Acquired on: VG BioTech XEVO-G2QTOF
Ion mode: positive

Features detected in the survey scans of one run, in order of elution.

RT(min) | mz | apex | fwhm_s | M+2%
13.07 | 115.964 | 1.5e2 | 11 | -
13.07 | 112.520 | 1.3e2 | 5 | -
13.07 | 88.506 | 1.1e2 | 8 | -
13.08 | 138.480 | 1.7e2 | 5 | -
13.08 | 200.994 | 1.5e2 | 6 | -
13.08 | 142.990 | 1.3e2 | 8 | -
13.09 | 241.888 | 4.2e2 | 7 | -
13.09 | 96.963 | 1.9e2 | 7 | -
13.12 | 196.000 | 1.7e2 | 5 | -
13.12 | 90.005 | 1.1e2 | 8 | -
13.13 | 98.513 | 4.2e2 | 4 | -
13.13 | 169.961 | 2.3e2 | 9 | -
13.13 | 145.952 | 1.4e2 | 9 | -
13.14 | 147.970 | 2.6e2 | 15 | -
13.14 | 90.503 | 1.5e2 | 9 | -
13.14 | 287.891 | 1.4e2 | 10 | -
13.14 | 219.929 | 1.3e2 | 6 | -
13.14 | 169.998 | 1.1e2 | 9 | -
13.15 | 202.952 | 4.2e2 | 12 | -
13.15 | 182.957 | 2.2e2 | 3 | -
13.16 | 128.970 | 2.9e2 | 15 | -
13.16 | 159.959 | 2.4e2 | 5 | -
13.16 | 155.992 | 1.7e2 | 16 | -
13.16 | 185.960 | 1.2e2 | 6 | -
13.17 | 199.989 | 4.2e2 | 22 | -
13.17 | 180.988 | 2.2e2 | 4 | -
13.18 | 154.969 | 2.2e2 | 8 | -
13.18 | 187.960 | 1.8e2 | 3 | -
13.19 | 111.983 | 2.0e2 | 3 | -
13.19 | 176.969 | 1.2e2 | 7 | -
13.20 | 128.973 | 1.9e2 | 15 | -
13.20 | 126.972 | 1.6e2 | 10 | -
13.20 | 127.968 | 1.2e2 | 5 | -
13.21 | 114.967 | 1.7e2 | 6 | -
13.21 | 160.966 | 1.2e2 | 5 | -
13.21 | 219.926 | 1.2e2 | 5 | -
13.21 | 287.886 | 1.1e2 | 3 | -
13.21 | 200.984 | 1.1e2 | 6 | -
13.22 | 143.959 | 2.7e2 | 11 | -
13.25 | 98.511 | 3.0e2 | 11 | -
